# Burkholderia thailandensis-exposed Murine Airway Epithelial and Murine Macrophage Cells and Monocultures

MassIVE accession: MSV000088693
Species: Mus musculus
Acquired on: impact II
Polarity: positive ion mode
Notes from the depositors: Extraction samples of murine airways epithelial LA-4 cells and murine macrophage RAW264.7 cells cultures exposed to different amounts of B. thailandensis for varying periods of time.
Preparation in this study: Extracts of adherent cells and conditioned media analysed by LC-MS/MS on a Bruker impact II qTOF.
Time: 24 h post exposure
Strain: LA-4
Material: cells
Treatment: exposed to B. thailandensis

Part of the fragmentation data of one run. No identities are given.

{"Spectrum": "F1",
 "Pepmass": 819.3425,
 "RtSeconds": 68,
 "mz": [114.0357,144.0643,160.0423,162.0754,163.1069,176.0697,193.0962,217.0632,289.1394,335.1055,337.1396,819.3433],
 "intensity": [4,9,36,46,79,38,17,11,24,15,8,100]}

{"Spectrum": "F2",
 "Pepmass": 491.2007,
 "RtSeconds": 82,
 "mz": [114.0364,144.0652,160.0420,162.0753,176.0697,217.0636,289.1399,335.1044,482.1960,491.2016],
 "intensity": [16,9,100,18,16,17,19,5,6,20]}

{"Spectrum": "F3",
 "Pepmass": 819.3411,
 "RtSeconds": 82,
 "mz": [126.0547,144.0650,160.0417,162.0755,163.1071,176.0698,193.0969,217.0638,271.1292,289.1399,307.1504,335.1052,337.1393,819.3437],
 "intensity": [3,8,42,41,78,46,20,11,8,24,8,18,8,100]}

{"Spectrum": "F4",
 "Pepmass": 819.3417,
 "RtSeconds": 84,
 "mz": [97.0274,114.0357,126.0542,144.0648,160.0420,162.0757,163.1069,176.0699,193.0970,217.0631,289.1395,307.1496,335.1065,819.3433],
 "intensity": [3,2,3,6,38,46,75,46,20,10,24,9,17,100]}

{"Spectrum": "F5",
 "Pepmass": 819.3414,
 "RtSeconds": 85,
 "mz": [96.0435,114.0369,144.0649,160.0418,162.0755,163.1071,176.0700,193.0970,217.0634,289.1391,307.1518,335.1060,819.3427],
 "intensity": [2,2,7,44,39,74,46,21,11,27,8,19,100]}

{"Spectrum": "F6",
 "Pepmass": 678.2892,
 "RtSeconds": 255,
 "mz": [147.0909,359.1004,456.7247,678.2899],
 "intensity": [100,18,4,71]}

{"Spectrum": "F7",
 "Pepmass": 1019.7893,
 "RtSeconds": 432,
 "mz": [173.1280,965.5103,970.0158],
 "intensity": [42,13,100]}

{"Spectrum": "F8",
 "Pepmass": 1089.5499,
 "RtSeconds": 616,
 "mz": [84.0442,86.0954,102.0539,120.0800,129.1012,173.1281,201.1235,216.0973,241.0826,288.1553,312.1179,329.1819,379.1619,441.1628],
 "intensity": [41,65,51,78,56,57,52,100,57,58,87,46,51,60]}

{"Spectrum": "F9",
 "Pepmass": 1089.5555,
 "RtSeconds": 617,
 "mz": [72.0801,86.0961,120.0799,173.1274,201.1225,216.0986,259.0921,288.1548,312.1193,329.1812,441.1613,1087.4341,1087.8044],
 "intensity": [28,42,79,46,55,95,47,64,100,40,61,36,37]}

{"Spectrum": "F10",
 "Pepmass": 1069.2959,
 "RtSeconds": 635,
 "mz": [84.0439,86.0959,102.0541,120.0801,173.1276,201.1229,216.0972,226.1547,241.0815,288.1547,312.1188,315.1666,379.1596,441.1612],
 "intensity": [33,50,42,100,47,62,95,29,69,53,65,32,30,57]}

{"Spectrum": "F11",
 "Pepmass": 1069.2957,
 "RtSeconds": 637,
 "mz": [84.0434,86.0954,102.0546,120.0797,173.1274,201.1224,216.0987,259.0930,276.1346,288.1553,312.1202,329.1823,379.1615,441.1615],
 "intensity": [31,61,52,95,59,52,100,67,30,55,76,34,41,51]}

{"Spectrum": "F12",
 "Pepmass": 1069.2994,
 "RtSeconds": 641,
 "mz": [72.0798,86.0947,120.0802,173.1281,201.1227,216.0973,241.0811,259.0939,288.1547,312.1185,354.2509,441.1638],
 "intensity": [34,63,100,60,69,92,58,39,55,84,30,48]}

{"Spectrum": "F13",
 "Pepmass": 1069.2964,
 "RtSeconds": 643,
 "mz": [84.0436,86.0959,120.0798,173.1279,201.1228,216.0968,259.0919,288.1549,312.1200],
 "intensity": [42,51,100,42,62,93,55,34,63]}

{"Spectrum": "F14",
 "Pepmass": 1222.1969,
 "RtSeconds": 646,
 "mz": [441.1616,755.3190,1219.9103,1222.2001],
 "intensity": [9,5,6,100]}

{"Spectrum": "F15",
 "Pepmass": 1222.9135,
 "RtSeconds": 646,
 "mz": [441.1631,755.3230],
 "intensity": [100,67]}

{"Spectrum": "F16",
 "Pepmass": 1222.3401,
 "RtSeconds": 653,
 "mz": [441.1629],
 "intensity": [100]}

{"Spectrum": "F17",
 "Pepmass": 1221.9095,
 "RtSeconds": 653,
 "mz": [441.1612],
 "intensity": [100]}

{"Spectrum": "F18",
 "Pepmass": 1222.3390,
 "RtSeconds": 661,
 "mz": [441.1621,1219.7748],
 "intensity": [100,89]}

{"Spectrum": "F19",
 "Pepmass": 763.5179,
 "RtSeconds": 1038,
 "mz": [83.0482,85.0273,111.0434,129.0537,147.0642,153.0546,171.0647,184.0724,191.1785,209.1897,227.2001,239.0907,293.1228,471.4053],
 "intensity": [5,16,12,16,17,7,7,100,21,30,34,15,73,22]}

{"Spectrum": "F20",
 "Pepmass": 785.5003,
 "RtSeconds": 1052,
 "mz": [86.0955,184.0730,315.1046,493.3861,785.5013],
 "intensity": [3,100,40,19,91]}

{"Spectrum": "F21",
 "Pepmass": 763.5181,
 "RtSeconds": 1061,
 "mz": [85.0268,184.0727,227.1993,293.1217],
 "intensity": [5,100,9,17]}

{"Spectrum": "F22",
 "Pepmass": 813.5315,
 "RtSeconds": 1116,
 "mz": [86.0950,184.0728,315.1053,521.4169,813.5315],
 "intensity": [5,100,19,9,55]}

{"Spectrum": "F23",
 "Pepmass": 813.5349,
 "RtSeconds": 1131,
 "mz": [184.0728,810.5982,813.5338],
 "intensity": [100,7,35]}

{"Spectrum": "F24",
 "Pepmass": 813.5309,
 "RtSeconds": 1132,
 "mz": [86.0956,184.0729,315.1039,813.5340],
 "intensity": [4,100,11,22]}

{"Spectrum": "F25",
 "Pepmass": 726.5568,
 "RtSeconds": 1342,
 "mz": [146.9815,361.2727,542.4922,685.4363],
 "intensity": [12,3,13,100]}
